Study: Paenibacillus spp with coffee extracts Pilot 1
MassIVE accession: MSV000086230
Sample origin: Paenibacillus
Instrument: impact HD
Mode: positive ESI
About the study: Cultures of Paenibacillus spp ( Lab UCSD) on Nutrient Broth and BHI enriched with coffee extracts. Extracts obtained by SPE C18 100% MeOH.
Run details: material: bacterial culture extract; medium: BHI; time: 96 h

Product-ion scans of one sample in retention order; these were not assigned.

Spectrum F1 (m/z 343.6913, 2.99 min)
70.0210 65
112.0512 27
120.0466 12
127.0536 15
140.0505 8
142.0663 10
154.0685 11
155.0519 23
157.0795 17
169.0813 55
186.1092 31
197.0793 35
214.1076 100
215.1097 8
217.1116 18
229.1340 45
294.1412 8
311.1680 18

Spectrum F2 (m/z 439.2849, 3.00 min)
70.0205 18
86.0559 12
98.0212 4
116.0352 12
117.0395 2
126.0228 3
183.1238 100
184.1267 12
211.1214 77
212.1252 11
229.1355 11
324.2138 6
326.1924 9
439.2853 4

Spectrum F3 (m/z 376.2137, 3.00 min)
70.0211 38
98.9373 20
110.0346 7
116.9543 9
120.0463 100
121.0502 7
130.9696 18
132.0475 10
148.9809 16
159.0639 11
183.1238 10
217.1099 11
229.1339 96
230.1376 16
256.9449 17
263.1198 17
274.9565 13
292.9719 20

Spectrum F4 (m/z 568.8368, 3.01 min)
70.0217 7
86.0558 4
129.0692 20
198.0979 7
212.0798 4
213.0607 5
226.0970 24
227.0990 5
230.0932 57
231.0768 100
232.0786 12
243.1214 6
339.1880 16
340.1931 4
356.2026 5
468.2387 42
469.2420 8
566.4235 4

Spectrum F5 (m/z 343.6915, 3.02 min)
70.0210 61
112.0515 33
120.0462 11
127.0539 14
142.0668 11
154.0684 9
155.0526 23
157.0797 16
169.0812 56
183.1236 7
186.1095 25
197.0791 42
214.1078 100
215.1105 8
217.1109 17
229.1344 42
274.1382 7
311.1707 19

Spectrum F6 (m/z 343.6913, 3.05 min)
70.0208 54
112.0506 29
115.0523 5
120.0462 9
127.0525 12
140.0505 5
142.0674 6
154.0679 10
155.0527 15
157.0784 16
169.0813 57
186.1090 20
197.0791 42
214.1076 100
215.1107 8
217.1106 17
229.1347 30
311.1681 18

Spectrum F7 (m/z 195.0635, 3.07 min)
69.0001 3
70.0207 4
83.0186 10
98.0222 5
109.0037 5
110.0355 28
111.0383 2
123.0088 18
124.0786 4
132.9256 5
138.0346 100
139.0372 8
150.9385 5
154.0432 5
169.1054 4
195.0634 22

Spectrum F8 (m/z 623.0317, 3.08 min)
287.9329 4
289.9281 9
331.9416 12
333.9369 4
351.9490 10
353.9453 5
373.9538 4
393.9624 23
413.9679 16
415.9655 14
455.9818 20
457.9765 7
475.9884 23
477.9843 38
540.0031 100
541.0067 10
558.0153 39
623.0317 92

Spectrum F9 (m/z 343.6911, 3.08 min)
70.0209 70
110.0342 7
112.0507 28
120.0464 13
127.0517 11
154.0688 12
155.0523 29
157.0807 18
158.0698 9
169.0808 51
186.1104 28
197.0784 49
214.1078 100
215.1097 10
217.1116 18
229.1347 42
230.1360 7
311.1681 16

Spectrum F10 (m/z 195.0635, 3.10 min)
68.9998 3
70.0215 4
72.8935 3
83.0189 11
109.0034 6
110.0353 29
111.0190 2
123.0089 18
132.9269 6
138.0344 100
139.0376 5
150.9386 5
154.0443 6
195.0633 24

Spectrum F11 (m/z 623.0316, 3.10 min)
217.1113 8
245.1094 6
289.9285 7
290.9132 5
331.9419 12
351.9488 9
353.9467 5
393.9620 22
413.9695 14
415.9646 14
455.9807 20
457.9781 5
475.9886 21
477.9846 37
540.0035 100
541.0073 11
558.0148 29
623.0319 96

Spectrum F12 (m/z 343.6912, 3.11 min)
70.0209 60
98.9368 9
112.0516 35
120.0458 29
127.0537 13
142.0675 13
155.0533 27
169.0814 56
186.1100 21
190.9981 11
197.0801 24
214.1082 100
215.1092 10
217.1131 15
229.1346 41
294.1379 10
311.1705 16
319.0823 10

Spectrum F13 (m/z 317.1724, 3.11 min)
70.0204 6
84.0028 10
98.9378 19
116.9521 6
120.0469 5
130.0321 100
131.0360 13
132.0482 18
134.9635 5
140.0754 6
142.0907 18
143.0406 5
144.0500 31
168.0562 6
186.0651 22
256.9446 9
274.9586 10
292.9688 10

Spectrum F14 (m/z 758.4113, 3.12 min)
199.0827 9
217.1109 18
218.1169 3
227.0818 32
228.0856 3
229.0966 5
245.1090 11
247.1123 3
268.1488 8
316.1503 3
344.1698 100
345.1730 16
387.2288 3
415.2270 3
491.2487 6
588.2988 24
589.3008 12
758.4084 5

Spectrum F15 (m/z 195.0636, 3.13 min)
70.0210 4
72.8929 2
83.0191 9
98.0215 6
109.0031 6
110.0352 26
123.0089 15
124.0787 4
132.9254 3
138.0345 100
139.0377 7
150.9394 5
154.0448 7
195.0625 24

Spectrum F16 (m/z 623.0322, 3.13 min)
217.1117 8
245.1087 6
289.9283 7
291.9241 5
331.9422 14
351.9489 9
373.9532 5
393.9624 24
413.9691 15
415.9641 14
455.9810 20
457.9782 6
475.9887 24
477.9843 39
540.0032 100
541.0045 12
558.0143 33
623.0311 90

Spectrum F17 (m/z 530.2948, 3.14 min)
70.0211 8
120.0467 8
127.0532 30
155.0523 45
156.0554 4
183.1238 4
217.1125 3
229.1337 100
230.1366 15
245.1081 3
274.1386 3
284.1227 8
302.1342 5
376.2136 3

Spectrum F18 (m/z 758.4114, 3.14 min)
70.0207 6
199.0831 8
217.1105 22
227.0806 30
228.0858 7
229.0968 14
245.1095 13
246.1065 5
268.1485 17
344.1697 100
345.1764 20
491.2411 10
512.2887 6
568.2455 8
588.2985 22
589.3011 13
659.3381 6
758.4161 8

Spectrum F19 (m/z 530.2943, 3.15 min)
70.0210 12
120.0464 6
127.0535 41
128.0570 3
155.0522 51
156.0551 5
183.1242 5
217.1114 4
229.1337 100
230.1373 14
274.1377 4
284.1225 7
285.1268 2
302.1342 5
376.2137 3

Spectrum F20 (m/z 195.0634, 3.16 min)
70.0212 4
83.0194 7
98.0220 4
109.0031 6
110.0351 30
111.0190 2
111.0379 3
123.0084 15
124.0779 2
132.9255 3
138.0347 100
139.0369 7
150.9376 3
154.0444 7
195.0628 29

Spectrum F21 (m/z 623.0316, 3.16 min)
289.9284 8
290.9117 5
329.9455 5
331.9412 12
333.9367 5
351.9480 9
373.9550 5
393.9610 22
413.9687 14
415.9655 14
455.9817 19
457.9767 7
475.9883 22
477.9842 40
540.0035 100
541.0051 11
558.0150 34
623.0319 93

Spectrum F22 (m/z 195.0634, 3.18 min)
69.0006 2
70.0211 4
83.0190 8
98.0222 4
109.0029 5
110.0350 29
111.0196 2
123.0088 19
124.0781 3
132.9258 3
138.0345 100
139.0373 6
150.9381 3
154.0425 5
195.0630 25

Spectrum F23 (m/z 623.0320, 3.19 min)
287.9325 5
289.9270 8
290.9128 6
331.9412 14
333.9363 5
351.9472 10
353.9461 5
393.9617 23
413.9691 17
415.9655 15
455.9808 22
457.9785 7
475.9888 24
477.9845 40
540.0037 100
541.0073 11
558.0146 34
623.0314 91

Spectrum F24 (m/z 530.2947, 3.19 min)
70.0206 12
110.0341 5
120.0468 4
127.0530 36
130.9693 5
148.9811 6
155.0522 50
156.0560 6
166.9933 3
211.1216 3
229.1340 100
230.1351 12
274.1396 3
284.1247 8
302.1384 4
355.0794 3
371.1995 4
376.2170 4

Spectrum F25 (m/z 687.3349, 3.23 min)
110.0359 10
120.0450 10
148.9799 9
212.0807 14
217.0590 14
223.1342 13
229.1347 100
230.1377 16
251.1344 18
296.1464 10
331.1483 10
428.2057 26
429.2087 15
439.2899 16
461.2842 14
534.2110 11
622.0283 20
685.3668 31

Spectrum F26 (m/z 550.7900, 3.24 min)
70.0209 16
136.0433 29
155.0526 20
183.1224 11
213.0653 18
217.1133 14
230.0922 100
231.0779 16
235.1220 20
245.1122 14
252.1166 13
263.1199 10
337.2114 55
338.2122 13
360.1761 7
365.2093 22
366.2168 6
399.1942 10

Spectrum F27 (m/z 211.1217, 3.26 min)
70.0206 82
72.0012 17
86.0556 27
93.0067 11
98.0219 71
110.0363 17
114.0558 31
125.0380 12
126.0460 11
130.0319 15
137.0403 10
138.0964 84
153.0373 17
154.0436 100
155.1252 10
166.0952 11
183.1229 28
211.1222 59

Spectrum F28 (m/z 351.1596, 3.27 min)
98.9369 12
105.0329 4
120.0473 4
130.0322 100
131.0358 10
144.0501 3
146.0657 14
148.0800 4
158.0686 7
168.0545 3
176.0812 9
186.0661 29
222.0915 10
289.0556 3
305.1513 2

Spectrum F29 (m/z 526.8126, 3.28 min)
70.0212 12
86.0559 7
155.0529 4
169.1059 5
171.0862 4
183.1237 5
229.1337 100
230.1370 12
240.1379 6
268.1498 3
313.6784 8
342.1930 4
376.2070 5
410.2441 6
441.7567 7
442.2545 4
523.3304 7
524.3336 4

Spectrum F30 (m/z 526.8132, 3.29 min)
70.0208 16
86.0559 11
143.0876 6
155.0540 6
169.1071 5
171.0859 4
183.1218 7
229.1341 100
230.1378 15
254.1354 4
313.6806 8
327.6786 5
336.1902 5
376.2046 4
398.7365 6
410.2445 6
441.7540 9
523.3324 6

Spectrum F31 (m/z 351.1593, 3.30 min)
98.9378 4
130.0324 100
131.0360 8
132.0472 6
144.0505 15
146.0663 8
148.0802 4
156.0515 8
158.0681 7
168.0537 5
174.0649 4
176.0803 22
186.0659 29
187.0710 3
192.0775 2
220.0760 3
222.0932 5
305.1495 3

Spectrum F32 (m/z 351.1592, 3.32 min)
91.0149 3
119.0389 3
130.0322 100
131.0356 8
132.0482 13
143.0421 3
144.0500 31
145.0523 4
146.0660 6
156.0519 15
158.0676 13
168.0536 3
174.0626 8
176.0805 32
186.0656 33
187.0685 4
220.0741 5
222.0900 5

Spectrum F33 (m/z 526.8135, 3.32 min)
70.0212 14
86.0553 9
127.0533 4
155.0520 5
171.0862 7
183.1223 6
229.1338 100
230.1376 12
240.1374 4
268.1492 5
327.6778 5
336.1895 4
342.1895 7
393.2155 6
410.2409 6
441.7541 10
523.3372 5
524.3338 4

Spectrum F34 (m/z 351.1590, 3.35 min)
91.0149 4
103.0184 3
130.0323 100
131.0356 9
132.0486 14
143.0411 4
144.0501 50
145.0542 5
146.0652 3
156.0516 29
158.0665 13
168.0524 5
174.0654 11
176.0803 42
186.0662 40
187.0690 4
220.0750 5
222.0905 5

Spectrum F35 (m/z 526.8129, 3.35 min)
70.0207 19
86.0545 15
130.0313 8
130.9698 6
143.0882 5
155.0513 12
169.1082 10
183.1244 5
229.1339 100
230.1360 11
336.1923 7
376.2061 6
404.7172 5
410.2366 7
438.2422 5
441.7567 10
442.2565 6
523.3261 4

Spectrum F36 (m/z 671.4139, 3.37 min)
70.0208 3
120.0465 8
126.0218 5
167.0905 3
171.1225 4
195.0884 4
199.1208 4
217.1121 14
245.1091 17
263.1213 3
279.1536 11
342.1703 6
360.1818 9
376.2131 26
377.2157 7
473.2704 100
474.2737 32
475.2755 4

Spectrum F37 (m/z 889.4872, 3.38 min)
155.0523 5
217.1120 9
229.1345 32
230.1365 4
235.1245 4
245.1099 12
263.1227 11
286.1603 15
360.1811 7
383.2190 100
384.2230 20
385.2228 5
399.1927 5
530.2927 5
627.3495 30
628.3530 11
790.4189 3
889.4857 15

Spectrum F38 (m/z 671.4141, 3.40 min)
70.0217 3
120.0461 7
126.0215 4
167.0897 3
171.1222 5
195.0882 5
199.1207 3
217.1122 12
245.1088 14
263.1219 3
279.1543 12
342.1700 7
360.1812 7
376.2127 23
377.2167 6
473.2702 100
474.2730 30
475.2758 4

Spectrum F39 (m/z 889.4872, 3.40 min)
155.0517 4
217.1118 11
229.1347 29
230.1381 4
235.1247 4
245.1101 11
263.1214 10
286.1604 19
360.1807 10
365.2037 4
383.2197 100
384.2221 18
385.2258 4
399.1913 7
507.2545 4
627.3487 29
628.3538 14
889.4857 15

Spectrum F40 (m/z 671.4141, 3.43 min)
70.0216 5
120.0456 7
126.0212 4
171.1204 4
195.0871 4
199.1194 4
217.1120 14
218.1160 2
245.1096 12
263.1226 2
279.1541 13
342.1712 5
360.1790 8
376.2133 27
377.2154 7
473.2706 100
474.2737 30
475.2741 4

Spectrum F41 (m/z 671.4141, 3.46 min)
120.0466 7
126.0192 5
167.0896 4
171.1195 4
195.0891 8
199.1209 4
217.1126 10
245.1088 10
246.1134 5
263.1248 5
279.1545 13
342.1689 6
360.1824 9
376.2109 19
377.2120 9
473.2694 100
474.2725 32
475.2782 5

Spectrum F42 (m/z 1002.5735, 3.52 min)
213.1401 8
217.1113 5
229.1342 28
230.1374 6
245.1094 12
286.1609 13
376.2124 6
383.2185 100
384.2249 24
388.1780 5
399.1899 5
473.2687 8
620.3430 10
627.3505 35
628.3499 13
790.4160 10
791.4175 9
1002.5764 22

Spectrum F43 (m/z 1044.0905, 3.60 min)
148.0300 4
245.0941 100
246.0985 15
342.1671 4
355.1489 4
373.1548 8
455.2669 5
537.3077 4
555.3255 6
583.3204 20
584.3277 11
638.3497 8
827.4332 44
828.4361 23
829.4514 6
865.4728 5
1032.6117 5
1033.6072 9

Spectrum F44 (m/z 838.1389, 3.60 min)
70.0220 10
245.0934 100
246.1039 7
340.1508 14
342.1671 18
453.2415 12
455.2556 9
540.2803 7
545.7946 8
555.3285 10
583.3221 28
584.3264 22
585.3248 7
635.3518 9
636.3453 8
638.3469 9
653.3644 17
827.4340 15

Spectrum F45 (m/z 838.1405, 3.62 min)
226.0986 9
245.0941 100
246.1023 7
340.1471 11
342.1724 7
453.2392 16
455.2578 18
537.2925 8
555.3295 6
583.3192 34
584.3327 8
636.3333 7
638.3560 8
644.0083 7
653.3604 15
654.3704 10
827.4306 7
828.4352 8

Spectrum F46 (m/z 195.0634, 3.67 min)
69.0003 3
70.0216 4
83.0193 7
98.0216 4
109.0033 6
110.0352 31
123.0085 19
132.9259 4
138.0345 100
139.0374 6
154.0438 5
195.0632 23

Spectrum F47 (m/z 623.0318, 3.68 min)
287.9320 4
289.9267 9
329.9444 5
331.9412 12
333.9371 5
351.9493 8
393.9616 23
395.9575 5
413.9697 16
415.9645 14
455.9810 24
457.9761 6
475.9897 24
477.9850 41
540.0026 100
541.0086 9
558.0142 34
623.0313 96

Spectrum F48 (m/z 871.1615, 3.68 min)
173.1008 8
199.0845 11
227.0838 22
229.1010 8
340.1493 10
342.1681 10
344.1699 100
345.1750 18
453.2374 15
455.2600 11
472.2412 8
522.2623 8
583.3256 33
584.3289 14
636.3415 9
638.3607 8
653.3657 26
654.3630 7

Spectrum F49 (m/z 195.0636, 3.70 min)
70.0206 4
83.0189 8
98.0218 4
109.0048 5
110.0349 29
111.0198 2
123.0090 15
132.9261 2
138.0346 100
139.0376 5
154.0441 4
195.0631 25

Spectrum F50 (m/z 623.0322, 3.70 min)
269.9195 6
287.9310 5
289.9277 7
331.9413 14
351.9487 9
353.9446 6
393.9613 25
395.9565 5
413.9691 15
415.9648 15
455.9811 21
457.9786 6
475.9893 23
477.9848 38
540.0032 100
541.0058 10
558.0138 34
623.0317 93

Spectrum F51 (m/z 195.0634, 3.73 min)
69.0005 3
70.0215 4
83.0188 9
98.0228 3
109.0032 6
110.0350 31
111.0197 2
123.0090 18
138.0346 100
139.0367 7
150.9383 4
153.0356 3
154.0443 5
195.0634 25

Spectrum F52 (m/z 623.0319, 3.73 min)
125.9585 5
269.9189 5
289.9286 7
329.9443 5
331.9423 12
351.9493 9
353.9446 5
393.9614 22
413.9689 14
415.9643 13
455.9819 19
457.9768 6
475.9889 23
477.9848 36
540.0037 100
541.0057 10
558.0135 31
623.0318 87

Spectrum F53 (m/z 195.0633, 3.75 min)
69.0000 2
70.0214 4
72.8943 2
83.0189 8
98.0215 4
109.0030 6
110.0352 34
111.0196 3
123.0089 21
124.0785 2
132.9261 4
138.0346 100
139.0375 6
154.0454 5
195.0634 21

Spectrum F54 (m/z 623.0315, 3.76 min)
289.9288 7
291.9239 5
329.9469 4
331.9424 14
351.9493 10
353.9439 4
393.9613 25
413.9682 14
415.9648 12
455.9812 20
457.9764 7
475.9882 25
477.9835 40
540.0034 100
541.0054 10
558.0160 35
559.0157 4
623.0318 94

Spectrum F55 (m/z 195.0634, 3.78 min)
69.0010 3
70.0207 3
83.0189 8
98.0222 3
109.0036 6
110.0351 32
123.0092 17
132.9246 3
138.0346 100
139.0381 5
150.9400 3
154.0438 5
195.0635 27

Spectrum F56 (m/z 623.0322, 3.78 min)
269.9206 5
289.9278 8
290.9120 6
331.9409 13
351.9488 9
353.9455 5
373.9552 6
393.9620 23
413.9696 14
415.9649 15
455.9815 23
457.9786 7
475.9885 24
477.9836 42
540.0029 100
541.0051 11
558.0151 36
623.0314 97

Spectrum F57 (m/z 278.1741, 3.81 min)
91.0148 33
105.0327 37
115.0188 12
117.0347 49
129.0367 24
155.0563 27
178.0507 27
179.0592 21
191.0607 100
192.0653 20
193.0749 11
203.0615 28
204.0699 20
205.0773 45
217.0797 15
218.0875 53
233.1119 55
278.1727 23

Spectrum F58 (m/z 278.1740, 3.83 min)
91.0147 53
105.0332 60
115.0180 13
117.0342 70
129.0369 32
141.0383 11
155.0562 44
178.0513 22
179.0589 35
191.0600 100
192.0667 26
193.0761 15
203.0616 41
204.0699 38
205.0772 50
218.0863 66
233.1125 58
278.1734 19

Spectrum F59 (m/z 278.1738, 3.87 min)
91.0144 38
98.9372 10
105.0324 47
117.0350 60
129.0370 21
155.0563 34
178.0518 22
179.0593 34
191.0603 100
192.0663 17
193.0756 17
203.0618 23
204.0695 19
205.0777 52
217.0774 9
218.0863 66
233.1132 63
278.1740 29

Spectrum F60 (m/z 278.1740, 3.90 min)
91.0147 42
105.0325 73
115.0184 27
117.0348 66
129.0361 20
155.0555 58
178.0499 45
179.0604 33
191.0600 100
192.0661 23
193.0757 17
203.0631 40
204.0689 43
205.0774 73
217.0801 17
218.0876 71
233.1113 84
278.1740 31
